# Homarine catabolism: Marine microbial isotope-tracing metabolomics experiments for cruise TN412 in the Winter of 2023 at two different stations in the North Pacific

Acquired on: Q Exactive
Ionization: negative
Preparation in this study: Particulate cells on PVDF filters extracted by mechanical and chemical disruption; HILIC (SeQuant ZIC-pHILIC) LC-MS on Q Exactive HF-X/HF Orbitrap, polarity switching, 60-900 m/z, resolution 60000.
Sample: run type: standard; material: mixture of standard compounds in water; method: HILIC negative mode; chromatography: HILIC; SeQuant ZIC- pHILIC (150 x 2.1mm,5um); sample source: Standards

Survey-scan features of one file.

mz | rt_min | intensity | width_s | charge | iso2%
204.018 | 10.41 | 5.1e4 | 9 | - | -
81.045 | 10.42 | 5.1e5 | 13 | - | -
162.067 | 10.42 | 2.7e5 | 13 | - | -
198.078 | 10.42 | 2.3e5 | 6 | - | -
96.056 | 10.42 | 2.2e5 | 6 | - | -
67.029 | 10.42 | 2.1e5 | 13 | - | -
161.083 | 10.42 | 1.7e5 | 7 | - | -
216.089 | 10.42 | 1.5e5 | 5 | - | -
111.019 | 10.42 | 1.3e5 | 13 | - | -
166.062 | 10.42 | 1.2e5 | 6 | - | -
184.062 | 10.42 | 1.1e5 | 11 | - | -
107.037 | 10.42 | 1.0e5 | 19 | - | -
201.078 | 10.42 | 9.2e4 | 7 | - | -
79.029 | 10.42 | 8.2e4 | 18 | - | -
148.062 | 10.42 | 7.8e4 | 11 | - | -
169.051 | 10.42 | 7.8e4 | 15 | - | -
158.072 | 10.42 | 7.8e4 | 15 | - | -
151.062 | 10.42 | 7.7e4 | 11 | - | -
199.073 | 10.42 | 7.5e4 | 8 | - | -
188.094 | 10.42 | 7.1e4 | 6 | - | -
61.004 | 10.42 | 6.6e4 | 13 | - | -
143.035 | 10.42 | 6.5e4 | 13 | - | -
178.062 | 10.42 | 6.5e4 | 11 | - | -
193.073 | 10.42 | 6.5e4 | 19 | - | -
147.030 | 10.42 | 6.4e4 | 17 | - | -
126.030 | 10.42 | 6.3e4 | 5 | - | -
205.073 | 10.42 | 5.4e4 | 16 | - | -
176.046 | 10.42 | 5.2e4 | 16 | - | -
87.019 | 10.42 | 4.9e4 | 20 | - | -
239.105 | 10.42 | 4.8e4 | 17 | - | -
125.071 | 10.42 | 4.8e4 | 10 | - | -
148.051 | 10.44 | 5.3e5 | 7 | 1 | -
130.040 | 10.44 | 5.0e5 | 15 | - | -
118.040 | 10.44 | 4.5e5 | 15 | 1 | -
171.067 | 10.44 | 3.9e5 | 15 | - | -
159.067 | 10.44 | 3.3e5 | 7 | 1 | -
147.067 | 10.44 | 3.0e5 | 15 | - | -
93.008 | 10.44 | 2.0e5 | 6 | - | -
172.062 | 10.44 | 1.8e5 | 7 | - | -
160.051 | 10.44 | 1.5e5 | 6 | - | -
119.060 | 10.44 | 1.3e5 | 7 | - | -
135.067 | 10.44 | 1.2e5 | 12 | - | -
119.024 | 10.44 | 1.2e5 | 15 | - | -
191.093 | 10.44 | 9.5e4 | 6 | - | -
122.035 | 10.45 | 4.7e5 | 7 | - | -
66.009 | 10.45 | 4.2e5 | 7 | - | -
150.066 | 10.45 | 3.9e5 | 15 | - | -
95.024 | 10.45 | 3.7e5 | 13 | - | -
124.051 | 10.45 | 3.3e5 | 7 | - | -
107.024 | 10.45 | 3.2e5 | 8 | - | -
65.997 | 10.45 | 3.1e5 | 7 | - | -
108.019 | 10.45 | 2.9e5 | 7 | - | -
138.066 | 10.45 | 2.8e5 | 7 | - | -
189.078 | 10.45 | 2.4e5 | 7 | - | -
144.056 | 10.45 | 2.1e5 | 8 | - | -
173.083 | 10.45 | 1.8e5 | 14 | - | -
190.073 | 10.45 | 1.5e5 | 13 | - | -
135.055 | 10.45 | 1.5e5 | 7 | - | -
161.046 | 10.45 | 1.3e5 | 12 | - | -
114.019 | 10.45 | 1.2e5 | 13 | - | -
98.035 | 10.45 | 1.1e5 | 13 | - | -
174.078 | 10.45 | 1.0e5 | 14 | - | -
104.024 | 10.45 | 9.5e4 | 20 | - | -
228.089 | 10.45 | 9.5e4 | 14 | - | -
96.008 | 10.45 | 7.9e4 | 15 | - | -
204.088 | 10.45 | 7.9e4 | 17 | - | -
123.019 | 10.45 | 7.6e4 | 20 | - | -
144.102 | 10.45 | 6.9e4 | 12 | - | -
196.062 | 10.45 | 6.8e4 | 11 | - | -
117.045 | 10.45 | 6.7e4 | 18 | - | -
243.100 | 10.45 | 5.9e4 | 19 | - | -
191.057 | 10.45 | 5.8e4 | 30 | - | -
242.104 | 10.45 | 4.9e4 | 23 | - | -
241.084 | 10.45 | 4.8e4 | 9 | - | -
103.039 | 10.47 | 4.0e5 | 17 | - | -
172.957 | 10.48 | 1.4e5 | 70 | - | -
109.541 | 10.48 | 5.4e4 | 9 | - | -
84.990 | 10.50 | 4.9e4 | 29 | - | -
89.013 | 10.51 | 1.5e5 | 5 | - | -
98.024 | 10.53 | 1.6e5 | 28 | - | -
66.009 | 10.54 | 5.1e5 | 5 | - | -
163.062 | 10.54 | 4.8e5 | 5 | - | -
134.035 | 10.54 | 4.7e5 | 5 | - | -
133.051 | 10.54 | 4.3e5 | 15 | - | -
157.051 | 10.54 | 4.0e5 | 5 | - | -
110.035 | 10.54 | 3.5e5 | 5 | - | -
90.009 | 10.54 | 3.1e5 | 5 | - | -
107.024 | 10.54 | 2.8e5 | 4 | - | -
186.078 | 10.54 | 2.8e5 | 5 | - | -
175.062 | 10.54 | 2.7e5 | 15 | - | -
121.040 | 10.54 | 2.1e5 | 5 | - | -
97.040 | 10.54 | 2.1e5 | 5 | - | -
134.071 | 10.54 | 2.0e5 | 5 | - | -
149.046 | 10.54 | 2.0e5 | 5 | - | -
125.035 | 10.54 | 2.0e5 | 5 | - | -
69.008 | 10.54 | 1.8e5 | 18 | - | -
116.024 | 10.54 | 1.7e5 | 16 | - | -
99.019 | 10.54 | 1.6e5 | 5 | - | -
108.056 | 10.54 | 1.5e5 | 5 | - | -
146.035 | 10.54 | 1.3e5 | 16 | - | -
